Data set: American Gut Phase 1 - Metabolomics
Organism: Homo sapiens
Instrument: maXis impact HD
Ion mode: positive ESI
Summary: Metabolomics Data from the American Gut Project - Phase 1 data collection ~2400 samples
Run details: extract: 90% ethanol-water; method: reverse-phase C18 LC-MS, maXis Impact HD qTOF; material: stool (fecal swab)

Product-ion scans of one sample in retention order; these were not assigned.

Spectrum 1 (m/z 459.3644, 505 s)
457.4550,12.4
457.3396,10.2
457.3071,10.2
416.3267,6.7
363.3121,5.7
335.2622,6.3
312.2959,6.3
311.2942,69.5
311.2303,5.1
282.0596,7.6
281.8160,7.6
233.1868,7.9
228.2048,13.6
227.2007,100.0
217.0488,7.6
199.1701,7.3
172.1419,16.5
171.1386,35.2
99.0467,14.6
96.0925,8.3

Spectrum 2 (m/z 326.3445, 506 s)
324.3320,21.5
322.8881,11.3
303.7697,16.4
285.2991,14.7
285.2490,13.6
284.8497,16.4
284.2941,100.0
278.2422,17.5
261.8871,14.7
243.2062,11.9
238.0479,13.6
223.2121,16.9
201.1548,15.3
186.2257,13.0
184.1568,10.7
173.1333,11.9
162.1371,10.7
130.1206,11.9
116.1019,16.4
105.0704,13.6
95.0899,13.6
85.0995,16.9

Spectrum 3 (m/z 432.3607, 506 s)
432.3623,9.1
430.2882,4.9
415.3593,8.9
415.2960,6.0
363.1732,4.9
361.0944,8.6
325.3097,8.3
283.2659,4.7
282.0940,8.6
267.1658,4.7
263.0879,6.8
241.1427,12.5
217.1224,4.7
215.9852,4.7
215.0220,4.4
198.9930,7.8
197.0127,9.1
195.9961,6.2
192.0739,10.2
191.1073,51.0
172.1238,6.8
164.0705,7.0
152.0848,14.3
151.0706,5.2
149.1313,6.5
139.1552,9.4
98.9842,100.0
90.9764,5.2

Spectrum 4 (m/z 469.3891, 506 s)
469.3901,24.8
467.5377,55.6
467.4496,6.0
467.3636,13.3
466.5345,100.0
466.4741,7.3
464.5212,4.8
462.9899,6.9
439.2525,4.8
411.3562,11.8
409.3846,6.6
391.2043,6.3
348.7043,4.8
345.2638,10.6
291.1878,9.7
242.2870,12.7
228.2045,7.3
207.2088,12.1
191.1744,9.4
165.1627,8.2
151.1390,6.6
95.0870,11.5

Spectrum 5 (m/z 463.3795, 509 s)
463.3811,100.0
461.3343,31.8
461.2299,34.8
446.3755,71.2
445.3788,50.0
427.2839,34.8
412.8705,36.4
405.3116,39.4
403.3905,34.8
349.2032,42.4
331.4021,56.1
331.3178,59.1
312.3044,75.8
311.2950,93.9
301.0597,65.1
299.0638,34.8
296.2975,31.8
245.1940,37.9
227.2045,86.4
225.0402,81.8
223.0567,43.9
201.1180,30.3
165.0922,33.3
159.1035,30.3
147.1176,25.8
123.1166,42.4
115.0748,72.7

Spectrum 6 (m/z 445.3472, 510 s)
443.3438,21.3
443.2947,29.6
399.2376,7.5
385.2968,5.5
345.1565,4.6
312.3034,17.0
312.2787,7.5
311.2929,100.0
308.3009,5.7
267.2762,7.2
233.1706,8.6
225.0522,18.4
222.2275,6.3
194.0778,9.5
177.1099,17.2
123.1083,8.0
89.0505,6.9

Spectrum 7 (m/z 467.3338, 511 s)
467.3294,100.0
465.5209,3.2
465.4183,7.0
464.3824,7.2
463.5262,4.3
448.4205,7.2
447.3970,2.9
411.3016,4.0
406.3459,3.8
403.4035,4.7
395.7334,5.2
345.3526,3.4
320.1351,5.4
273.0678,4.9
229.0191,4.3
227.2027,3.4
199.1374,4.3
196.1266,5.8
177.1123,3.1
171.0812,2.9
171.0138,4.0
146.9689,4.1
140.0760,6.1
100.1218,3.6
89.0591,4.9

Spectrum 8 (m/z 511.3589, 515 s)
511.3607,100.0
509.5610,5.2
509.3665,1.7
509.3059,2.6
509.2321,2.5
508.5453,16.8
467.3497,1.9
392.3751,1.7
389.1818,1.7
349.2634,1.8
326.2856,2.1
282.2791,1.5
247.2030,2.0
209.9804,1.9
203.1716,1.8
175.1369,3.3
167.1777,1.6
153.0714,1.6
134.0935,1.8
133.0900,4.7
117.0952,2.2
115.0723,4.7
111.0796,1.9
107.0706,2.9
81.0712,2.1

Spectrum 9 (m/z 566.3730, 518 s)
566.3759,100.0
564.3779,6.5
563.3658,5.1
563.3350,3.9
529.8549,5.3
464.2912,4.1
360.8234,3.7
345.2203,4.2
327.3381,6.5
299.3067,10.2
283.2646,4.5
282.2797,17.0
272.2405,3.7
244.1685,5.2
229.2082,3.9
228.2083,15.8
227.1993,71.7
226.9137,3.7
199.1715,5.8
199.1293,4.6
177.1185,5.8
171.0969,4.8
151.1463,3.7
133.0979,4.1
117.0903,11.5
101.0619,6.0
87.0437,10.3
83.0839,3.8

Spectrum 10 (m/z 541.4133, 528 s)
541.4058,100.0
539.5534,5.5
539.4412,7.8
538.5513,12.0
538.5145,14.0
538.4389,6.5
504.3121,7.5
501.3288,6.0
461.4154,5.5
371.1089,11.0
283.2826,17.3
283.2516,5.8
283.1797,6.3
282.2768,7.0
259.2464,7.0
227.2024,5.3
223.0678,5.8
207.0358,6.0
189.1126,5.8
175.1440,8.3
175.0061,6.0
167.1232,7.3
142.0271,6.0
123.1224,8.8
118.0947,5.8
117.0881,9.8
99.0792,6.5
87.0447,31.1

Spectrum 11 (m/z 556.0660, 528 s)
554.4122,44.1
553.4082,100.0
553.3436,6.2
535.4875,2.1
506.3662,2.6
389.2736,2.9
371.2344,2.6
360.2497,2.2
331.2160,3.3
244.1671,4.0
234.1855,3.1
233.1737,3.1
227.2023,4.9
215.1456,5.4
204.1499,2.4
203.1181,2.1
191.1732,2.2
186.1284,7.0
176.1398,2.7
175.1342,11.4
146.1105,4.0
117.0915,23.8
115.0747,2.8
109.1011,2.2
101.0964,2.2
99.0812,3.1
81.0305,8.1
77.0607,2.3

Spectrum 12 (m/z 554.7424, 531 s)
551.3438,15.0
513.3741,10.7
373.0493,10.7
371.2399,13.1
349.2607,20.8
313.2010,12.2
301.2213,11.3
291.2171,23.2
279.8717,12.5
244.1699,15.3
234.8318,11.0
233.1739,18.7
227.2042,11.3
215.1401,14.4
186.1257,21.7
177.1702,11.0
175.1324,77.7
171.1511,11.9
157.1046,10.7
146.1093,12.2
141.1665,11.3
133.0871,11.0
117.0917,100.0
99.0815,14.1
95.0880,11.6
87.0451,26.3
81.0283,12.2
77.0612,10.4

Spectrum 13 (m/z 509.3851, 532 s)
509.3870,100.0
507.3233,18.7
506.3501,11.5
490.4580,12.1
465.3819,9.3
461.3426,10.4
452.3773,11.0
389.3054,13.2
359.8335,10.4
341.2732,12.1
331.3397,12.1
298.3153,14.3
285.0923,20.3
283.2544,8.8
274.2698,11.5
256.2685,22.0
256.2288,12.6
233.1838,12.1
227.2061,33.0
177.1193,17.6
176.9613,15.9
147.1135,13.2
105.0755,19.8
98.9807,24.7
89.0588,14.8
87.0462,11.0

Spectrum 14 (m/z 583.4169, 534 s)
583.4200,100.0
581.5921,7.7
581.4359,11.9
563.5144,11.4
562.5259,6.7
558.0261,19.1
509.8624,7.4
475.9932,17.0
451.3275,5.6
396.9485,5.6
375.3603,6.0
351.1269,6.5
312.3026,5.6
301.2998,5.3
298.3104,5.1
285.9380,6.5
264.2693,5.3
263.2729,5.1
255.2359,16.1
249.9351,7.0
234.1802,5.8
194.1266,7.2
177.1402,6.3
146.1090,10.2
117.0908,12.8
115.0711,6.0
98.9871,5.1
87.0453,6.0

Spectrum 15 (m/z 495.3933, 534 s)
493.2372,5.4
492.5581,5.0
492.4476,6.4
458.3602,4.6
457.3371,18.0
436.3721,5.0
435.3564,31.5
375.3661,5.8
372.7268,4.4
356.8976,5.8
295.2372,5.4
291.2121,4.2
270.3182,3.8
268.1800,4.6
267.1735,17.4
255.2232,5.6
227.7398,7.2
203.1321,5.8
183.2050,5.0
177.1632,4.6
171.1439,4.2
169.1983,5.2
162.9014,3.8
157.1268,7.4
105.0721,5.4
101.0626,6.4
98.9843,100.0
87.0444,5.0

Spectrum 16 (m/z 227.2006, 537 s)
227.2022,100.0
120.9923,5.7
85.0267,7.1

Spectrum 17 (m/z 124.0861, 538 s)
124.0867,100.0
124.0561,5.1
123.0925,11.2

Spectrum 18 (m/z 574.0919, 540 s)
572.4309,22.9
572.0203,19.0
571.4362,10.4
570.6985,10.4
505.3308,16.9
407.3204,10.1
389.2461,19.3
291.2186,16.6
273.1654,9.8
262.2026,11.9
255.2329,10.7
255.1565,9.8
244.1700,56.7
233.1737,57.9
227.2016,16.3
204.1531,28.5
195.8072,19.0
187.1328,11.3
186.1228,69.7
177.1146,14.2
175.1347,82.5
170.1293,10.4
159.1342,13.1
157.1169,13.4
118.0968,13.6
117.0910,100.0
108.0860,12.5
82.0378,9.8

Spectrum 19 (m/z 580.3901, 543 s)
580.3875,100.0
578.3982,15.9
577.4553,13.0
559.4925,7.7
512.2156,8.2
496.3300,8.2
436.3767,9.4
414.3932,8.5
402.4289,8.0
343.2829,8.0
341.3112,10.1
325.2404,8.9
324.2802,19.8
311.3153,10.1
311.2223,7.7
310.3135,15.0
296.2630,13.0
283.2925,12.8
283.2624,12.6
282.2778,18.6
280.2625,13.3
256.2390,8.9
255.2346,22.9
227.2002,38.2
186.1238,17.2
175.1337,23.7
117.0896,19.6
89.0601,13.5

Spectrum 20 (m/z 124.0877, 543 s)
124.0862,100.0
83.0646,4.6

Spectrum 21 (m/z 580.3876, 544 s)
580.3857,100.0
555.3950,15.6
487.2918,10.6
467.9527,10.3
461.2562,9.7
427.1238,10.0
409.2659,9.7
351.2371,11.6
325.2609,11.9
324.2935,30.6
283.2676,11.6
282.2842,20.6
281.2970,10.9
267.8457,13.7
257.2488,11.9
255.2307,35.0
252.2709,9.7
228.8182,17.2
227.1970,15.9
215.1465,10.9
213.1854,10.3
183.1698,17.2
175.1377,21.3
124.0064,9.7
117.0946,32.2
115.0834,15.3
101.0896,10.6
81.0294,14.4

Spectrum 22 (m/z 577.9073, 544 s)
575.4681,11.8
575.4036,29.5
575.3616,28.0
505.3473,13.9
389.2307,10.0
334.2505,11.5
323.3009,11.8
302.2234,10.6
292.2148,13.9
291.2184,20.1
282.2834,18.3
273.1825,27.4
255.2320,33.6
244.7967,10.3
233.1741,38.9
215.1454,91.2
208.1372,11.8
195.8087,10.3
186.1259,49.9
175.1319,48.4
123.1221,10.0
117.0907,100.0
115.0745,23.6
108.0826,11.5
101.0933,15.6
89.0622,13.6
87.0485,19.5
81.0312,41.0

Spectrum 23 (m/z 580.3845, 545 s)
580.3900,100.0
577.9003,6.5
577.5520,5.5
577.4408,6.2
551.4286,6.4
535.5258,7.1
525.3524,8.1
374.3285,5.2
343.2760,5.5
283.2729,5.1
282.2727,7.1
273.1882,13.7
265.1007,5.5
261.1891,6.5
255.2382,11.0
252.1568,5.2
245.1737,5.8
244.1638,5.1
227.2012,5.2
186.1251,16.4
175.1289,7.6
166.1261,8.1
165.0922,5.1
133.0762,6.1
117.0894,18.2
110.1070,5.4
99.0809,8.4
81.0296,10.2

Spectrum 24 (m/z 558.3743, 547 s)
558.3800,100.0
556.5224,8.8
556.3592,9.7
556.2900,9.4
554.8828,9.7
537.5040,11.4
501.4574,8.8
487.3868,8.1
430.2735,8.1
391.1978,14.3
302.0559,8.1
257.2337,8.4
255.2288,24.7
251.2437,10.7
227.2011,33.1
221.1326,7.8
217.1716,7.5
203.1275,14.0
199.1668,11.0
177.1164,8.8
175.1317,15.9
165.1246,8.4
124.0878,51.0
117.0927,20.8
115.0551,9.1
112.1197,9.1
108.0903,14.3
98.9836,13.6

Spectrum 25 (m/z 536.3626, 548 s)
536.3592,22.2
533.3350,10.3
499.2584,6.8
483.4892,7.4
430.2747,8.4
414.3426,8.7
372.1011,7.1
355.1905,8.7
347.1297,10.0
299.2956,9.6
295.2227,6.8
287.0037,7.7
283.2816,45.3
282.2790,100.0
281.2968,8.4
270.2797,10.0
256.2366,22.5
255.2314,13.2
233.1734,8.0
216.9337,7.1
215.1597,8.7
198.9070,18.3
177.1125,7.1
135.1012,9.0
123.1141,8.4
102.0672,11.6
98.9850,8.4
87.0299,7.4

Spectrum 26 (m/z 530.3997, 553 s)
530.3958,9.8
528.5003,7.3
527.3203,4.4
511.4818,5.3
510.4891,7.8
467.4099,5.4
432.3840,5.1
431.3833,43.5
431.2517,3.6
430.3822,100.0
347.3636,4.4
284.9562,3.7
257.2705,4.4
220.8715,3.7
205.1243,6.3
178.1310,3.6
177.0972,3.7
175.1336,4.6
166.0871,5.0
165.0898,36.7
164.0834,29.2
156.1414,4.8
138.0995,3.6
137.0972,8.8
121.0713,7.3
120.0348,4.0
115.0388,3.7
89.0634,4.3

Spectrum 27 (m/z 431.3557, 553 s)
431.3563,30.5
429.3723,7.1
429.3166,4.7
429.2843,5.3
249.1453,5.3
217.1270,2.8
207.1023,13.2
191.1059,5.3
179.1145,2.8
177.0905,10.7
177.0511,3.6
175.1435,3.4
173.1339,3.6
167.0693,6.4
165.0917,18.9
163.1103,7.8
151.1123,4.7
151.0778,5.0
149.0916,4.1
148.0863,3.2
137.1291,3.5
129.0676,3.0
121.1003,3.0
116.9944,9.4
116.0631,3.3
98.9836,100.0
95.0847,5.5
81.0833,3.1

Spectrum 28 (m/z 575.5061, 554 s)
573.3643,34.7
572.4437,8.6
559.4691,12.5
437.4389,11.3
310.3106,12.8
284.2689,25.8
283.2656,55.5
276.2370,15.7
275.2369,70.9
274.2268,11.9
258.2263,16.9
257.2212,47.8
255.2343,28.2
248.2535,8.3
247.2425,8.9
229.2134,16.0
228.2030,25.8
227.2631,9.8
227.1980,100.0
199.1318,9.5
189.7816,10.1
187.1484,12.5
171.1385,42.7
161.1271,10.1
135.0789,8.6
117.0894,16.0
115.0785,9.2
97.0996,8.6

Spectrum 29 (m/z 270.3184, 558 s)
270.3182,100.0
142.0876,6.0

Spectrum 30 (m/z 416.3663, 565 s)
416.3640,100.0
366.0482,6.1
315.7014,7.5
259.1719,4.0
248.1781,5.3
219.1447,4.8
205.1554,3.8
191.1091,9.7
190.1750,4.6
177.0916,8.9
165.1601,8.5
159.0817,4.6
152.0772,3.6
151.0763,82.8
150.0652,12.3
131.0804,3.2
122.0726,6.7
121.0629,4.8
95.0850,5.9

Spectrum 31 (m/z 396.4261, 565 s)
394.7446,43.4
394.4028,35.9
377.3335,43.4
353.2324,60.4
340.3663,37.7
295.1817,35.9
285.2968,62.3
284.2966,32.1
195.1183,34.0
189.1637,45.3
172.1708,100.0
144.1430,68.0
81.0668,54.7

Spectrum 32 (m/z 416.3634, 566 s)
416.3661,100.0
414.3892,1.3
311.2921,1.9
233.1539,2.6
205.1221,4.1
192.1107,3.1
191.1365,1.8
191.1076,7.5
183.1037,1.7
177.0907,6.8
173.0907,1.8
165.0899,4.7
164.0830,2.5
163.0753,1.8
162.0655,1.5
161.1352,1.5
159.1246,2.2
153.0885,2.3
152.0806,9.4
151.0754,63.8
150.0649,3.1
141.1592,1.4
138.0671,1.5
135.0853,2.6
131.0835,1.3
126.1377,1.6
123.0807,3.2
121.0987,1.4

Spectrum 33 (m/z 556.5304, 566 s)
556.5349,100.0
554.8642,7.9
554.5252,7.9
554.4446,10.9
554.1024,8.5
554.0412,9.4
553.8531,10.0
553.3641,16.4
539.5475,18.5
538.5195,36.4
521.5194,10.0
520.5059,10.0
520.4547,12.7
513.3639,10.6
434.2387,10.0
420.2404,8.5
373.1938,7.9
347.2102,7.9
283.2590,8.2
266.3022,9.4
254.2485,15.8
253.2755,8.5
215.1662,8.2
179.1773,12.7
167.1438,9.1
125.1337,8.2
125.0950,7.9
124.0856,23.0

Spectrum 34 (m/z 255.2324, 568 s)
255.2324,100.0
239.1549,6.3
236.2241,13.5
236.1901,7.2
233.7553,8.5
229.8945,8.2
224.1306,7.2
212.2207,5.3
208.2120,8.8
165.1230,7.2
123.0956,8.2
88.0777,8.2

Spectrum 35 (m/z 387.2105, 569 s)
385.2690,100.0
342.2014,51.1
339.3452,45.7
323.0705,17.4
322.3278,22.8
297.0818,29.3
283.1539,38.0
237.1559,26.1
161.8163,18.5

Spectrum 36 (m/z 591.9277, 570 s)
590.4182,28.1
590.3522,15.0
589.5511,29.4
589.4399,25.0
589.3904,25.0
589.3427,20.0
588.8709,15.6
550.9670,15.0
499.3447,20.0
474.4305,27.5
467.3154,18.8
438.2280,15.0
433.3120,21.3
418.9995,29.4
373.2500,18.1
339.3498,15.0
327.2495,16.2
312.3209,22.5
310.3172,100.0
285.2757,14.4
283.2613,14.4
255.2254,21.9
227.1977,49.4
221.1367,14.4
209.0145,15.0
133.0838,15.0
117.0900,30.0
99.0767,18.8

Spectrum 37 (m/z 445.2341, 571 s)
443.3310,100.0
443.2638,15.3
443.2210,23.6
442.3260,10.2
426.3189,8.3
403.4395,8.8
401.2546,11.6
399.2408,18.0
297.3288,15.3
283.0727,11.1
199.0709,9.7
197.1615,9.3
177.1040,8.8
175.1323,14.3
172.1409,12.0
153.0921,7.9
149.0234,11.1
137.1353,11.1
117.0884,8.8

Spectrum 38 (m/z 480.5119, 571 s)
480.5166,100.0
477.4222,1.8
465.3359,3.0
464.2805,2.7
461.2588,2.2
437.3684,2.2
436.3591,2.8
433.3491,2.9
391.7322,2.7
350.2953,4.0
261.1732,2.8
257.2671,2.4
256.2653,7.8
256.2404,2.9
236.0692,3.2
228.2125,2.7
227.1983,4.8
172.1752,2.6
98.9835,34.8
87.0431,3.9

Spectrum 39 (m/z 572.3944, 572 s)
572.3929,100.0
570.8816,6.2
570.5943,5.9
570.4651,5.1
570.4178,7.3
569.4458,6.2
569.3173,5.4
565.8734,5.9
554.4333,7.0
538.3177,5.9
527.3462,9.0
511.3800,4.5
511.3158,4.8
467.0360,5.4
456.3746,8.2
447.3882,5.4
302.3091,5.9
297.2847,5.1
235.0640,8.7
233.1738,9.0
227.1998,16.3
162.9061,5.4
117.0926,14.6
115.0784,6.8

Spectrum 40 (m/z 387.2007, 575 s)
387.2002,100.0
385.3343,8.5
385.2937,22.1
385.2500,10.5
371.2243,4.6
365.6521,6.6
342.1942,4.8
341.1894,16.5
340.3479,4.0
271.1317,6.2
252.2399,3.4
224.0731,4.2
177.1277,4.4
161.1381,3.6
133.0977,7.6
115.0852,5.6
109.0992,3.6
103.0379,4.4

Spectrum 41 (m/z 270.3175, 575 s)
270.3149,100.0
226.2496,5.7
205.1835,6.0
135.1187,6.2
85.0409,7.9

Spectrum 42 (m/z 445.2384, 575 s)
445.2437,100.0
443.4063,6.4
443.3371,36.2
443.2997,30.3
443.2151,4.2
429.3464,3.9
409.9229,4.9
400.2243,5.4
385.3583,8.9
369.1844,6.2
359.0273,5.4
317.3141,5.4
284.1505,3.9
283.2561,5.4
277.1147,5.2
205.1012,7.4
167.0514,7.9
137.1709,7.6

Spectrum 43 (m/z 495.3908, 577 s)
493.3846,6.7
493.2418,13.7
492.4630,7.4
488.2594,8.4
457.3537,11.7
454.9713,5.7
436.3714,6.7
435.3640,8.0
435.1918,5.3
406.8276,7.7
392.2017,9.0
375.2180,7.0
365.8245,8.4
335.2383,9.4
323.8267,8.4
268.1748,18.7
267.1747,25.8
232.9092,7.7
221.1349,7.4
215.0637,9.0
158.9658,8.7
133.0711,9.4
116.9908,10.7
98.9849,100.0
89.0581,9.0
87.0484,11.7
83.0865,9.7
81.0681,7.0

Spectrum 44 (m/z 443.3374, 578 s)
441.3344,54.8
429.0876,52.4
399.2403,100.0
307.3052,47.6
204.1235,47.6
189.1316,59.5

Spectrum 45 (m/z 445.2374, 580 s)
445.2400,100.0
443.3260,18.5
443.2906,14.7
439.8229,8.7
404.9693,4.1
399.2372,7.2
384.9633,3.8
361.2978,3.2
333.2726,4.1
299.0659,3.1
296.1880,3.9
241.0993,3.4
171.1206,3.6
149.0231,5.6

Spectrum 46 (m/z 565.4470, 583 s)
565.4455,100.0
563.3380,9.4
562.3270,17.1
550.4351,2.0
547.5584,1.7
522.3017,2.0
505.2375,1.7
494.5228,2.7
465.2098,2.4
349.2689,2.6
344.2681,3.2
327.3265,2.9
327.2148,2.1
312.2964,3.4
311.3169,5.5
310.3089,24.0
299.3040,2.7
283.2871,11.5
283.2478,2.3
282.2822,35.0
234.1869,2.4
231.2034,2.0
223.1630,3.1
183.0763,2.4
175.1084,3.1
165.1544,2.4
135.1165,2.4
128.1044,1.7

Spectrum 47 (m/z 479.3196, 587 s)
479.3227,52.6
477.4069,7.1
477.2306,3.3
477.1912,3.5
477.1361,3.9
476.4213,7.3
475.3868,7.1
436.3620,14.9
435.3608,17.1
419.2954,3.5
392.3359,4.5
381.3413,6.3
311.1428,5.7
308.2050,5.1
285.1049,3.7
268.1727,7.7
267.1732,3.5
267.1461,3.7
249.2342,6.9
124.9358,4.3
116.9999,4.1
113.1305,8.3
98.9844,100.0

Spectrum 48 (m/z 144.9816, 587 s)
144.9852,11.5
131.9601,22.3
122.9679,2.9
121.9652,100.0

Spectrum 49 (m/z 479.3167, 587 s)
479.3219,56.3
477.3574,5.1
476.3136,3.8
474.9744,4.7
438.3649,8.5
437.3748,5.1
435.3598,16.7
434.3959,3.6
396.9857,4.7
381.1495,4.7
311.1398,22.0
269.1675,5.6
268.9693,4.7
268.1778,7.1
267.1697,16.0
251.0506,3.8
133.0675,5.6
121.0996,6.9
116.9950,17.8
98.9841,100.0
89.0587,4.5
87.0408,7.6

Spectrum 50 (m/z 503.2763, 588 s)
501.4739,38.8
501.3319,38.8
500.5050,51.0
500.4262,67.3
500.3594,40.8
459.3319,36.7
458.2885,36.7
457.2801,63.2
400.2365,44.9
309.2765,71.4
255.2369,100.0
236.0632,34.7
198.0805,46.9

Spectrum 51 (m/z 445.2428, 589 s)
445.2425,100.0
443.3374,27.0
443.3022,21.2
443.2296,5.4
443.1776,4.2
404.9789,4.1
400.2329,11.0
399.2241,5.2
385.3433,3.9
342.2047,4.2
341.1919,6.0
236.0567,4.1
221.1112,4.2
217.1112,4.4
201.1094,4.2
187.0481,5.2
122.1076,3.3
